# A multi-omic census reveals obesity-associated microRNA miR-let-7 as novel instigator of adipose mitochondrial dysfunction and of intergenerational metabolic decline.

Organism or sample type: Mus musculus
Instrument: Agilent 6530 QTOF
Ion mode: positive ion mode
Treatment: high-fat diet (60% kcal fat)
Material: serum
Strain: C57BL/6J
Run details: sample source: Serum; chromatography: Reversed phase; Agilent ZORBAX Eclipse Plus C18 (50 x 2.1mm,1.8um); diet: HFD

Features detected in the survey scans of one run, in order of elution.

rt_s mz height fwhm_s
288 689.081 2.4e3 2
288 957.214 2.1e3 2
288 1017.150 1.7e3 2
288 125.000 1.6e3 3
288 377.056 1.5e3 2
288 979.196 1.5e3 2
288 147.080 1.5e3 3
288 941.239 1.4e3 1
288 402.020 1.3e3 2
288 1027.108 1.2e3 2
288 1011.134 1.1e3 2
288 676.993 1.1e3 1
288 963.222 1.1e3 2
288 665.099 1.0e3 1
288 423.275 8.1e2 2
288 985.211 4.3e3 2
288 417.128 3.6e3 1
288 395.148 2.3e3 3
288 360.017 9.2e2 2
288 98.983 9.0e2 3
288 1025.475 8.9e2 3
288 103.054 8.5e2 3
288 105.045 7.8e2 2
288 359.016 7.7e2 3
288 602.238 7.0e2 2
288 1001.182 1.2e3 2
289 943.989 9.0e2 11
289 737.654 8.7e2 2
289 833.383 2.6e3 2
289 220.136 2.1e3 2
289 281.176 1.8e3 2
289 406.205 1.6e3 2
289 676.043 7.7e2 2
289 922.336 7.2e2 2
290 640.618 3.7e3 2
290 960.420 3.7e3 2
290 635.626 3.0e3 2
290 598.959 2.0e3 2
290 599.303 1.6e3 2
290 631.296 1.5e3 2
290 476.971 9.9e2 2
290 476.720 9.3e2 2
290 473.477 8.9e2 1
290 640.287 8.1e2 2
290 811.048 7.0e2 3
290 480.965 1.9e3 2
290 908.932 1.7e3 2
290 963.433 1.4e3 2
290 966.431 1.2e3 2
290 909.928 1.1e3 3
290 121.170 1.0e3 2
290 924.013 8.1e2 6
291 337.128 1.4e3 2
291 483.141 1.3e3 2
291 461.156 2.1e3 2
291 645.299 8.5e2 2
292 285.132 3.9e3 2
292 208.098 3.0e3 1
292 481.245 1.7e3 2
292 984.501 1.6e3 1
292 655.662 1.2e3 2
292 983.757 3.7e3 2
292 245.138 3.0e3 2
292 166.086 8.5e2 3
292 120.082 7.6e2 2
292 983.190 3.4e3 3
292 983.623 3.3e3 3
292 818.740 1.3e3 2
293 982.377 1.1e3 2
293 663.494 1.1e3 1
293 964.917 8.6e2 5
293 417.128 3.2e3 2
293 354.158 3.0e3 2
293 1042.003 2.0e3 2
293 116.071 1.9e3 3
293 938.320 1.5e3 3
293 892.994 1.2e3 2
293 938.149 1.1e3 2
293 1040.857 1.0e3 2
293 355.156 6.8e2 2
293 1042.168 1.6e3 2
293 893.152 1.6e3 2
293 1041.338 1.6e3 1
293 646.780 1.6e3 2
293 988.759 8.0e2 2
293 915.443 7.1e2 2
294 981.614 3.8e3 2
294 892.856 1.3e3 2
294 304.192 3.9e3 1
294 392.255 1.5e3 2
294 405.039 8.9e2 4
295 745.196 2.7e3 3
295 755.156 1.2e3 2
295 739.181 8.8e2 3
295 723.210 1.4e3 2
295 755.149 1.2e3 3
296 247.108 1.6e3 2
296 125.000 7.2e2 2
296 137.133 1.7e3 3
298 894.077 8.7e2 2
298 1021.217 1.0e3 2
298 968.697 2.0e3 2
298 122.055 1.4e3 3
298 968.903 1.2e3 3
298 807.580 1.1e3 2
298 968.298 9.5e2 3
299 304.176 2.2e3 2
299 461.155 1.7e3 3
299 206.082 1.5e3 2
299 326.157 1.5e3 2
299 807.082 1.2e3 3
300 505.181 1.7e3 2
300 455.084 1.1e3 4
301 449.065 2.4e3 3
301 855.230 6.9e2 3
301 843.205 3.4e3 2
301 827.233 2.7e3 2
301 125.000 2.4e3 3
301 77.039 1.7e3 3
301 165.091 1.5e3 2
301 122.058 1.3e3 9
301 98.984 6.8e2 2
301 337.165 1.1e3 4
301 169.027 1.1e3 2
301 225.041 1.0e3 3
301 217.052 8.4e2 3
302 846.036 1.4e3 2
302 549.208 1.3e3 4
302 845.645 1.1e3 4
302 673.229 6.9e2 2
302 867.367 1.7e3 2
302 845.838 1.5e3 3
303 354.158 7.7e2 2
303 505.183 1.5e3 2
304 114.067 7.2e2 9
304 240.067 2.0e3 1
304 100.076 1.5e3 9
304 171.100 9.5e2 2
305 77.040 9.3e2 3
305 943.282 7.4e2 2
305 937.278 3.5e3 2
305 493.093 2.3e3 3
305 124.999 2.1e3 2
305 931.258 2.1e3 2
305 915.285 1.6e3 2
305 462.393 1.3e3 3
305 169.027 1.3e3 2
305 381.188 1.0e3 3
305 499.118 8.4e2 3
305 98.984 7.2e2 2
306 165.092 1.4e3 2
306 137.132 1.4e3 2
306 970.801 1.5e3 3
307 968.588 3.7e3 2
307 969.038 1.4e3 3
308 827.751 1.2e3 2
309 537.119 1.8e3 3
309 500.228 1.5e3 3
310 1009.352 3.8e3 2
310 124.998 1.5e3 2
310 543.138 1.5e3 3
311 185.116 1.9e3 2
311 163.132 4.0e3 3
312 536.765 2.2e3 2
312 581.145 2.7e3 3
312 125.000 1.5e3 7
312 107.069 1.1e3 2
312 550.464 9.8e2 2
313 587.164 2.8e3 3
313 582.150 7.7e2 2
314 923.013 1.7e3 6
315 617.222 2.6e3 1
315 625.171 2.4e3 2
315 313.090 7.8e2 1
315 631.190 4.0e3 3
315 305.103 8.9e2 1
315 673.225 7.4e2 8
317 669.196 1.1e3 2
317 635.307 9.2e2 2
317 675.216 2.4e3 2
317 151.095 1.5e3 2
317 999.749 1.5e3 2
317 133.086 6.9e2 3
317 1000.002 2.6e3 2
318 1005.746 1.0e3 2
318 1005.492 7.6e2 2
319 719.238 9.5e2 2
319 232.094 8.1e2 2
319 417.127 9.2e2 2
320 121.138 8.9e2 2
320 741.285 2.3e3 2
321 363.166 7.6e2 2
321 122.053 1.9e3 16
321 185.118 6.8e2 2
322 382.696 2.1e3 3
322 385.178 1.2e3 2
322 89.059 1.1e3 2
322 747.352 3.5e3 2
322 205.083 3.2e3 2
322 165.090 9.4e2 2
